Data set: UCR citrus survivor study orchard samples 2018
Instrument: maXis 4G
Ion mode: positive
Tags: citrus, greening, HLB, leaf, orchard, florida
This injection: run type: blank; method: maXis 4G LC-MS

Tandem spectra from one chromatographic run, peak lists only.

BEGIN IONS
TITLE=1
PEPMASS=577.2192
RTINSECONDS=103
81.0314 4
125.0563 4
183.0977 2
243.1706 5
244.1754 3
251.0697 4
345.2374 7
346.2431 12
349.1414 100
350.1466 22
351.1441 3
END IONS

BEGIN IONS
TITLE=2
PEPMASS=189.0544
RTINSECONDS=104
106.8617 54
116.0027 36
130.9744 47
137.9839 35
141.0169 39
147.0181 56
156.0515 64
161.0271 82
164.0531 62
165.0521 57
167.0388 64
171.1081 50
174.0574 62
175.0615 72
176.0396 53
185.0432 40
187.0388 46
189.0568 100
END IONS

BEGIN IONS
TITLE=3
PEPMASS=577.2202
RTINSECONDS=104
125.0577 3
243.1722 4
244.1807 3
251.0742 3
321.1483 3
345.2436 12
346.2438 12
347.2509 2
349.1411 100
350.1447 24
351.1487 2
END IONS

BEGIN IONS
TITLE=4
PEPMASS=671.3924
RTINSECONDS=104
81.0298 9
107.0866 4
125.0586 14
147.1178 3
163.1480 3
243.1721 14
244.1785 4
345.2405 49
346.2426 17
347.2426 6
349.1410 100
350.1452 19
351.1479 6
367.1540 2
385.1348 2
442.1422 3
568.3666 3
669.1976 3
END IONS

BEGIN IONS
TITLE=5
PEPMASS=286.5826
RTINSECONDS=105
81.0317 9
175.0131 9
175.0392 7
176.0450 10
182.0721 7
227.0781 7
228.0391 7
229.0850 100
230.0884 11
248.0524 8
248.2056 10
257.0622 17
265.0737 7
266.0692 48
267.0302 8
274.0661 9
275.0094 9
275.0747 48
END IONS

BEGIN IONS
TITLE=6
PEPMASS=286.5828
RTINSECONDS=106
119.0525 16
137.1199 22
155.0834 31
175.0428 14
183.0794 14
189.0986 24
211.0724 42
214.0836 20
229.0872 75
257.0636 28
257.2527 14
258.0545 20
262.9358 16
266.0677 53
270.3083 15
275.0770 100
283.0693 15
285.0433 26
END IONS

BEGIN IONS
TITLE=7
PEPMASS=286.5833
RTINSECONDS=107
133.0991 9
185.0532 9
189.0448 9
214.0660 12
229.0839 100
231.0174 9
243.1059 8
245.0187 10
248.0562 11
252.0634 8
257.0641 30
266.0719 41
266.2351 9
267.0349 8
267.0701 10
274.9690 9
275.0748 57
285.0374 10
END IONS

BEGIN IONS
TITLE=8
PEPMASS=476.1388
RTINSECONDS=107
175.0375 3
229.0858 33
230.0886 4
245.1166 4
246.1253 3
251.0679 100
252.0691 9
269.0810 16
371.1019 4
END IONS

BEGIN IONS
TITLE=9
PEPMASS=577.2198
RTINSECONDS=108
81.0315 4
125.0564 4
243.1699 4
244.1718 3
251.0715 4
345.2396 11
346.2433 13
349.1405 100
350.1442 22
351.1468 3
END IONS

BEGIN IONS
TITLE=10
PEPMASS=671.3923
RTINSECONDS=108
81.0340 9
125.0575 8
126.0578 3
143.0710 4
243.1736 18
244.1815 3
330.1118 6
345.2401 50
346.2438 22
347.2477 6
349.0495 3
349.1388 100
350.1472 21
351.1490 6
367.1536 2
401.1123 4
429.1231 5
441.1425 4
END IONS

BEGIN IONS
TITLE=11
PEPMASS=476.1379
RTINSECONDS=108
187.0415 4
211.0718 2
214.0643 3
229.0868 42
230.0891 7
245.1175 6
251.0678 100
252.0699 14
269.0785 23
371.1046 6
380.1082 2
END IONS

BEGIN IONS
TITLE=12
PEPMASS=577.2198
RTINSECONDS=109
81.0305 3
125.0582 4
243.1726 5
244.1749 4
251.0648 3
321.1464 4
345.2406 10
346.2446 13
349.1417 100
350.1439 23
END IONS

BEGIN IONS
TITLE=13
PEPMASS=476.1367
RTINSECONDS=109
189.0530 2
214.0618 3
229.0859 49
230.0877 4
245.1132 4
251.0677 100
252.0704 13
266.0717 3
267.0350 2
269.0791 16
275.0735 3
371.1053 5
END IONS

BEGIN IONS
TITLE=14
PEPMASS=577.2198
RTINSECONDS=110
81.0313 4
243.1699 8
244.1772 3
251.0663 3
321.1463 5
345.2425 10
346.2418 9
347.2483 2
349.1415 100
350.1456 22
END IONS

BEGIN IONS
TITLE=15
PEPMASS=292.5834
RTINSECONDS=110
160.0437 2
230.0892 2
251.0267 3
251.0673 100
252.0724 13
268.0616 3
269.0776 22
270.0721 3
275.0593 2
285.0352 3
290.0811 4
END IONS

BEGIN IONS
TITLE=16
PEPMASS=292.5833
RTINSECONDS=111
229.0899 4
251.0669 100
252.0727 14
269.0791 22
270.0793 4
281.0675 2
290.0819 3
END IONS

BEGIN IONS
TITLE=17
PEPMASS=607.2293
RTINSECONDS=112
81.0312 3
125.0583 4
243.1717 5
244.1762 3
281.0776 7
299.0860 2
345.2390 9
346.2458 13
349.1415 100
350.1440 18
351.1490 4
386.1125 5
491.1431 3
END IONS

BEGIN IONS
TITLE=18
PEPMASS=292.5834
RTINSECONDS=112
213.0974 2
229.0850 5
247.0338 2
250.9866 3
251.0680 100
252.0720 11
259.0358 3
263.0575 2
269.0774 14
281.0756 5
290.0887 3
291.0832 3
END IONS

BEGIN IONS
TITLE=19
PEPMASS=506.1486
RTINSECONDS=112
227.0725 2
229.0492 2
229.0858 19
230.0872 2
251.0685 47
252.0720 8
259.0958 55
260.0986 11
261.1020 2
265.0863 5
269.0806 8
280.1271 3
281.0790 100
282.0815 13
299.0868 18
300.0935 3
401.1076 3
402.1156 2
END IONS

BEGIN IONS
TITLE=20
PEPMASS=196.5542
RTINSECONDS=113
124.0354 13
133.0412 20
134.0257 16
143.0293 39
152.0305 92
152.0617 20
155.0831 18
157.0622 15
161.0360 100
170.0412 89
176.9912 13
179.0450 30
179.0649 18
182.0492 67
183.0780 16
184.0524 15
185.0432 20
193.0561 51
END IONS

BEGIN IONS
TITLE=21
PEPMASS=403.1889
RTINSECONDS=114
229.0832 39
243.0643 28
265.0812 22
266.0697 53
335.1269 100
339.0266 17
350.0591 23
351.0194 17
371.1024 73
381.1177 28
384.1100 37
385.0434 18
386.1085 17
393.1266 20
393.4420 17
394.0883 25
401.2870 20
403.1900 78
END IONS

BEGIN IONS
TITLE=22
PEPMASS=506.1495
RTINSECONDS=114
213.0518 2
229.0467 5
229.0854 11
230.0866 2
251.0672 36
252.0694 5
259.0961 48
260.0987 6
265.0832 5
269.0780 8
281.0789 100
282.0806 10
299.0891 18
300.0855 2
322.1057 2
386.1130 2
401.1152 4
END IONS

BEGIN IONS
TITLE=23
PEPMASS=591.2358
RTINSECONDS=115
81.0304 15
111.0438 9
243.1743 9
248.0611 10
259.1002 17
265.0862 30
266.0726 12
267.0964 8
303.0558 8
345.2407 39
349.1408 100
350.1449 27
362.1007 9
371.1101 21
371.2774 8
380.1104 13
476.1082 11
476.1389 14
END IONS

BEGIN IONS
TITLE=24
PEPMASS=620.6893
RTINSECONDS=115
182.9959 29
206.9694 33
229.0860 39
248.0576 30
267.0350 32
288.0800 31
296.0917 67
385.1162 32
386.1053 36
392.1160 33
393.1184 34
394.3004 35
401.1152 100
402.1187 33
449.9731 28
491.1333 37
506.1455 47
540.0120 83
END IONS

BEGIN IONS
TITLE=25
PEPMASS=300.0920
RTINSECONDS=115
79.0230 14
126.0648 16
163.0633 15
175.0376 100
176.0418 22
181.1206 18
226.0508 15
229.0816 36
230.0800 16
231.1003 67
259.0572 15
262.1190 17
266.1228 18
269.1368 23
276.0690 16
279.8145 18
284.1582 20
287.0790 26
END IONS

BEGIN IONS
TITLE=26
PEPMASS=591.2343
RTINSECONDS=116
125.0570 18
163.1483 6
229.0878 9
248.0575 7
257.0618 14
265.0835 16
266.0703 10
275.0732 9
285.0406 8
331.2209 7
332.0565 6
345.2411 22
346.2393 20
349.1426 100
350.1471 30
351.1554 8
371.1065 29
476.1429 12
END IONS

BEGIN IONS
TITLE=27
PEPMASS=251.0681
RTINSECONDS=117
165.0508 1
166.0141 1
186.0160 3
212.0668 2
228.0771 1
229.0833 2
232.1316 2
233.1562 2
249.2276 1
251.0690 100
END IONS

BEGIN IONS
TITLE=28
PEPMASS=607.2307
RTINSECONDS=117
81.0323 4
243.1718 6
244.1803 4
272.0724 3
281.0811 9
290.0787 3
345.2390 13
346.2447 17
349.1416 100
350.1447 31
377.1104 2
386.1133 5
395.1128 2
491.1410 6
492.1439 2
END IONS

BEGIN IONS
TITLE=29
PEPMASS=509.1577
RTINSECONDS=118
251.0684 45
252.0731 8
265.0841 3
269.0802 9
281.0792 100
282.0834 20
299.0898 18
300.0921 3
END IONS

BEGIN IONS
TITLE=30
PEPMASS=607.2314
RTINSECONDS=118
81.0311 4
125.0560 3
243.1732 3
244.1778 4
281.0756 6
282.0834 2
345.2421 9
346.2449 14
349.1414 100
350.1455 22
351.1419 2
371.1029 2
386.1109 6
395.1140 2
491.1468 4
END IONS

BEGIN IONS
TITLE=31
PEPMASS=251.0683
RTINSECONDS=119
114.9535 2
127.8916 3
155.0526 1
177.0475 2
183.0698 1
184.0426 3
195.0684 2
198.0379 2
207.0290 2
226.0384 2
248.0588 2
251.0688 100
END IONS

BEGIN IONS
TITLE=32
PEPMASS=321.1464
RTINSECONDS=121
157.1169 3
159.0800 2
229.0459 3
259.0945 11
260.0954 2
261.1520 2
281.0219 3
281.0794 100
282.0812 8
291.0641 3
297.0783 2
299.0883 12
END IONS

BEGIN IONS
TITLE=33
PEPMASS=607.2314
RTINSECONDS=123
81.0313 4
125.0566 4
243.1723 5
244.1814 4
281.0782 6
345.2425 9
346.2449 11
349.1419 100
350.1460 25
351.1502 5
386.1101 6
491.1402 4
END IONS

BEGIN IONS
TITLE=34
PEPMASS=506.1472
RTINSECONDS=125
189.0599 2
201.0559 3
213.0549 4
227.0724 3
229.0510 8
229.0853 15
230.0916 4
245.1203 4
251.0677 59
252.0871 2
259.0961 48
260.0972 8
265.0887 6
269.0786 11
281.0777 100
282.0802 12
299.0883 18
401.1124 6
END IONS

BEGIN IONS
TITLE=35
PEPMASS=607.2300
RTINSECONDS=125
81.0309 6
125.0561 3
243.1702 5
244.1754 3
281.0753 10
313.1472 2
345.2379 7
346.2448 17
347.2504 2
349.1412 100
350.1450 30
386.1096 6
491.1467 4
END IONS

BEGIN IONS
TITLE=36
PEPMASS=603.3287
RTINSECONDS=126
81.0310 13
125.0577 14
211.0778 2
243.1714 22
244.1735 5
259.0979 4
281.0800 13
285.0424 2
327.1619 10
328.1631 3
345.2390 67
346.2426 20
347.2502 2
349.1407 100
350.1441 12
371.0982 3
386.1077 9
491.1415 4
END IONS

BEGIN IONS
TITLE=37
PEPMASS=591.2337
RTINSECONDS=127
81.0331 7
125.0582 17
229.0832 11
243.1741 28
257.0687 12
259.0928 11
265.0822 17
266.0880 7
271.1455 7
331.2215 8
335.1247 8
345.2416 12
346.2578 9
349.1383 100
350.1540 30
362.0964 6
371.1063 41
476.1441 11
END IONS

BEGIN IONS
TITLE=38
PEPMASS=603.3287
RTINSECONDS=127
81.0317 16
125.0564 17
183.1013 3
203.1830 3
243.1716 26
244.1709 4
280.1277 3
281.0753 10
285.0422 4
327.1587 13
343.2216 5
345.2404 83
346.2436 17
349.1409 100
350.1442 15
386.1094 5
491.1432 8
492.1509 3
END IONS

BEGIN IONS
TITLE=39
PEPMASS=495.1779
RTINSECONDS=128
216.0237 2
229.0825 3
244.1766 3
251.0675 30
252.0713 5
259.0903 4
265.0821 100
266.0854 29
267.0984 38
268.1021 6
269.0867 7
283.1289 3
349.1326 3
371.1033 3
385.1031 3
385.1328 5
387.1161 4
396.1195 4
END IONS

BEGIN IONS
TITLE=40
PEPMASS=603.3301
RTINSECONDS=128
81.0308 22
125.0564 28
163.1467 4
183.0974 6
243.1724 29
244.1751 8
259.0971 5
281.0788 19
327.1620 12
328.1581 3
345.2402 100
346.2429 16
347.2529 5
349.1399 92
350.1412 17
371.0995 4
386.1100 8
491.1420 4
END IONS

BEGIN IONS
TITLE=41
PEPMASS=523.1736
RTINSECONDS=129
81.0712 4
229.0818 4
259.0960 4
261.0939 5
265.0820 100
266.0876 20
267.0990 32
281.0801 38
282.0856 11
299.0886 17
305.0854 6
371.1093 5
387.1166 6
401.1203 6
411.1313 6
416.1162 8
498.4841 4
521.1425 9
END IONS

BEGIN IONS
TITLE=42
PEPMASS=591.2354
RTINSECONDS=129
81.0323 18
125.0563 10
143.0696 13
212.0777 9
229.0890 9
243.1700 18
248.0558 18
266.0694 19
275.0746 11
345.2419 45
346.2491 15
349.1411 100
350.1445 30
361.2344 9
362.0990 11
365.1025 9
371.1072 17
476.1367 14
END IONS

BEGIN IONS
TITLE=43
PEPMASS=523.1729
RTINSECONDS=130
163.1487 7
203.1799 4
227.0331 4
229.0864 5
259.0968 8
265.0825 100
266.0845 9
267.0980 41
281.0793 58
282.0850 14
299.0880 14
299.1811 4
300.0930 4
303.0545 5
315.1034 7
411.1322 10
498.4996 7
521.1383 6
END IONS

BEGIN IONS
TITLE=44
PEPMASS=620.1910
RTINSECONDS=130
229.0846 35
257.0753 46
259.0954 51
287.2856 24
288.9353 27
312.0105 24
377.1173 29
393.2942 27
393.9700 43
394.1444 25
401.0443 26
401.1104 100
409.1062 28
485.1807 31
506.1478 99
507.1491 42
507.6626 26
534.1456 27
END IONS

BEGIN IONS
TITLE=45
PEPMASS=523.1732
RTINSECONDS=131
107.0852 4
159.0319 3
165.0741 4
203.1811 3
259.0920 4
265.0415 3
265.0835 100
266.0880 13
267.1001 37
268.1043 7
281.0775 55
282.0736 7
283.0925 3
299.0897 9
371.1052 4
406.1319 3
411.1359 7
521.1428 5
END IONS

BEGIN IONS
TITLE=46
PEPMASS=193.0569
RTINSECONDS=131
97.0282 23
106.0270 20
120.0804 21
128.0597 18
134.0213 69
135.0400 16
143.0237 100
147.0399 20
152.0297 79
153.0298 18
158.0252 32
161.0347 49
169.9749 23
170.0392 48
170.9551 25
179.0459 61
191.0567 26
193.0582 51
END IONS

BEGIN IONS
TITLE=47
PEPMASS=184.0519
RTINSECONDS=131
89.9615 22
97.9691 53
99.9472 17
113.9618 52
134.0175 18
141.9564 61
143.0253 20
143.9566 18
148.9776 25
152.0315 39
154.1928 19
159.9712 26
161.0360 100
163.9373 18
168.0091 21
170.0415 95
173.0417 18
179.0487 50
END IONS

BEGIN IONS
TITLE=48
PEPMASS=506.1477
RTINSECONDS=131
189.0556 2
229.0520 2
229.0865 11
230.0851 3
251.0681 47
252.0730 4
259.0971 35
260.0999 5
265.0838 5
269.0768 8
281.0792 100
282.0831 11
299.0872 18
401.1134 6
END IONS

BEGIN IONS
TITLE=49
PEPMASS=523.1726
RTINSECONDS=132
245.1192 4
259.0990 11
263.0894 6
265.0131 5
265.0836 100
266.0860 17
267.0983 32
268.1030 5
281.0803 40
282.0845 7
371.1062 11
386.1059 7
405.1260 4
411.1422 5
420.1377 6
507.4984 4
520.1513 4
521.1368 5
END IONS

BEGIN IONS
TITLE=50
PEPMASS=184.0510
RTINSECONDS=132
89.9589 18
97.9673 48
113.9609 64
119.9793 18
129.9560 19
138.9371 21
141.9582 100
151.0204 17
151.0393 21
152.0312 75
152.1885 23
159.9677 90
161.0350 33
164.0449 18
169.0506 21
170.0422 54
179.0470 53
182.0495 31
END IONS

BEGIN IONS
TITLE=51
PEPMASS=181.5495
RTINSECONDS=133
97.9686 100
109.0270 25
113.9649 21
141.0251 35
141.9605 52
143.0239 34
155.0660 36
158.9693 24
159.0373 36
159.9696 59
161.0334 83
163.0671 26
167.0398 25
168.0472 25
170.0394 21
171.0264 25
177.0471 38
179.0524 30
END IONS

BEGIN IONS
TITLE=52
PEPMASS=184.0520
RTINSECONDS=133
90.9494 15
97.9714 22
99.9685 12
130.9447 25
139.9996 15
141.9577 100
143.0479 14
147.0201 18
152.0309 46
152.9585 14
154.0771 23
155.0844 27
159.9714 30
161.0345 98
170.0403 48
172.0287 19
179.0417 18
182.0506 56
END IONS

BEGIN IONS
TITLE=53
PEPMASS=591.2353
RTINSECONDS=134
81.0321 14
211.0810 8
243.0696 7
243.1698 19
257.0648 11
259.0930 8
265.0772 8
266.0786 14
269.1362 6
299.0891 10
332.1056 7
345.2402 24
349.1383 100
350.1479 15
362.1036 14
371.0999 14
476.1357 17
477.1445 10
END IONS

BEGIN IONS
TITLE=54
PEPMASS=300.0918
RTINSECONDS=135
86.0590 10
119.0514 17
135.0807 20
147.0464 9
159.0432 11
163.1446 11
175.0385 100
176.0423 13
187.0434 17
202.9509 10
213.0887 9
230.0887 9
231.1005 34
279.0625 13
287.0861 10
290.0440 9
296.0737 10
297.0900 9
END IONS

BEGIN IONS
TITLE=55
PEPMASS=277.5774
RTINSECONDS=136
182.0889 10
213.0531 27
217.0593 9
229.0861 12
230.9503 13
248.1320 9
249.0717 9
251.0770 11
253.0245 12
256.0520 9
256.2284 11
257.0661 9
259.0912 43
260.0989 9
265.0579 21
266.0663 46
274.0669 9
275.0753 100
END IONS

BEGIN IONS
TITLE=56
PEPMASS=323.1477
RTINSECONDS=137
165.0676 8
213.0517 15
227.0701 9
239.0708 16
241.0500 26
253.0867 16
255.0618 9
271.0980 14
281.0784 100
282.0845 33
283.0844 10
285.1160 8
290.0849 19
297.1104 22
299.0888 39
309.0377 8
321.1469 8
323.1430 22
END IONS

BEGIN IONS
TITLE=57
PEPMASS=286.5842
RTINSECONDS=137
109.0281 7
143.0231 7
157.0660 18
161.0347 8
188.0608 7
200.9552 10
201.0563 15
210.0223 7
216.0335 7
229.0867 96
230.0949 9
257.0670 15
265.0913 10
266.0663 15
275.0757 100
276.0756 10
280.9493 8
282.8552 7
END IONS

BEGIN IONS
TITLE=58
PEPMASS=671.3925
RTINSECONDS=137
81.0304 8
81.0701 3
125.0579 4
163.1502 2
243.1710 12
244.1784 3
306.1049 3
327.1614 4
343.2196 2
345.2411 43
346.2438 18
349.1422 100
350.1436 17
363.2617 2
426.1356 2
441.1505 3
END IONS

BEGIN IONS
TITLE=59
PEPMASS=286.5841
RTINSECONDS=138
134.0176 17
159.0420 15
175.0442 17
187.0389 26
211.0387 17
213.0562 27
228.0842 12
229.0853 100
230.0891 12
239.1322 13
248.0566 13
255.0319 17
257.0656 46
266.0410 15
266.0679 64
275.0784 95
276.0813 26
285.0472 13
END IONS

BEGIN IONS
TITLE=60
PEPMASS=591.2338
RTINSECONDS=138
125.0582 10
147.1115 6
229.0858 12
243.1723 25
244.1755 7
259.0952 8
266.0892 7
267.0964 8
345.2411 13
346.2467 20
349.1433 100
350.1463 19
361.0667 7
361.2375 6
371.1048 16
380.1122 9
383.0526 6
476.1429 7
END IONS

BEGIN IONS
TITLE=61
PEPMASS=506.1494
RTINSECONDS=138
229.0475 2
229.0873 9
245.1193 2
251.0682 36
252.0696 6
259.0969 27
260.1022 6
265.0840 4
269.0783 4
281.0779 100
282.0808 7
299.0880 12
401.1136 2
END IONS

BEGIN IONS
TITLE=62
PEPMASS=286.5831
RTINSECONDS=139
130.0656 10
155.9711 11
166.0749 11
171.0457 9
175.0408 24
193.0888 9
194.1092 10
211.0740 11
213.0552 13
229.0861 100
248.0561 13
250.0783 11
257.0672 31
259.1041 10
266.0702 53
273.7793 10
275.0770 68
285.0419 15
END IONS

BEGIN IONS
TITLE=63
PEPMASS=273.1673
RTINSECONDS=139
84.9606 8
107.0682 7
109.1008 8
144.0500 7
161.1303 9
173.1344 9
181.0727 8
185.0600 7
202.8967 8
228.0774 7
229.0922 9
235.0488 8
237.1034 8
241.0848 10
259.0970 10
261.0089 7
264.0684 7
273.1669 100
END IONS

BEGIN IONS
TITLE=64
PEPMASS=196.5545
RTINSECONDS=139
123.0808 11
133.0382 14
134.0168 14
139.0540 14
143.0248 37
150.0134 19
152.0302 83
155.0831 11
156.0916 11
161.0363 94
167.0378 12
170.0399 100
173.0484 16
174.0495 11
182.0519 15
184.0539 38
185.0585 11
193.0572 66
END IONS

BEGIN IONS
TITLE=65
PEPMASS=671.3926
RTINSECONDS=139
81.0306 11
125.0567 10
163.1432 3
203.1813 2
243.1728 11
244.1760 6
259.0994 3
327.1723 2
328.1601 3
345.2408 45
346.2438 18
347.2501 4
349.1427 100
350.1443 19
401.1157 2
426.1446 3
429.1289 2
445.2253 2
END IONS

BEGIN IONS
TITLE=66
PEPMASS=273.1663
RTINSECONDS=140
161.0942 7
166.0707 6
187.0697 6
204.0429 15
207.2145 6
211.0778 5
226.0638 7
231.0436 7
237.0212 7
238.0839 6
242.0413 8
242.0701 7
249.0470 6
254.1188 6
259.0956 10
264.0515 6
264.0836 9
273.1661 100
END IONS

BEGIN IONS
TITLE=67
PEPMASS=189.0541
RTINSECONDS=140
110.9966 28
120.9826 43
125.0954 40
127.0537 43
128.9812 40
131.0513 90
144.0418 59
153.0835 37
167.0426 43
170.0204 33
185.0467 26
187.0459 67
189.0575 100
END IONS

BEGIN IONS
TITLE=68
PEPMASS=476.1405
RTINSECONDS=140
187.0391 3
189.0526 2
229.0870 37
230.0876 3
245.1171 6
251.0693 100
252.0699 10
266.0648 2
269.0803 17
371.1047 6
380.1106 3
END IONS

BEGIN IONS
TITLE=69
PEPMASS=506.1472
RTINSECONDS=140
189.0560 2
227.0677 4
229.0475 2
229.0846 11
230.0913 2
245.1195 2
251.0677 47
252.0687 3
259.0968 43
260.1013 9
261.1009 2
265.0839 4
269.0851 5
280.1351 3
281.0794 100
282.0817 15
299.0899 19
401.1056 4
END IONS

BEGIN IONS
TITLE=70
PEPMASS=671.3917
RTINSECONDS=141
81.0282 5
107.0852 2
125.0354 2
125.0570 10
143.0670 2
163.1466 5
243.1723 6
244.1723 5
259.0981 3
345.2405 31
346.2417 8
346.9921 2
349.1415 100
350.1448 19
367.1497 3
411.1077 2
433.1174 3
449.1596 3
END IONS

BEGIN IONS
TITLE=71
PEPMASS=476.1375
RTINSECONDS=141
189.0545 2
229.0872 36
230.0904 5
245.1209 6
251.0682 100
252.0703 7
269.0792 14
371.1005 5
372.1101 2
END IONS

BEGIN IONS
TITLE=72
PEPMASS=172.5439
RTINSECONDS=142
84.0809 11
84.9591 14
104.0100 9
109.1032 8
113.0588 20
129.0708 17
132.0026 55
134.0182 11
141.0201 12
145.0691 12
147.0465 9
149.0153 10
150.0124 100
152.0302 45
155.1111 10
161.0382 33
162.0437 10
170.0422 45
END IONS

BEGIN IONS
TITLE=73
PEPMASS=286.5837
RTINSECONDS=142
79.1151 10
157.1028 9
175.0339 17
187.0282 12
191.1427 10
211.0723 24
213.0512 26
219.0250 10
229.0866 100
230.0875 21
243.1062 15
247.1140 12
248.0528 10
257.0653 59
266.0718 35
266.2590 20
267.0331 12
275.0770 96
END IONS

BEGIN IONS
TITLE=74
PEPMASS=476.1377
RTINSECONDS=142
211.0826 2
229.0869 43
230.0908 6
245.1169 4
251.0692 100
252.0719 13
269.0775 13
270.0802 4
371.1046 6
372.1057 3
END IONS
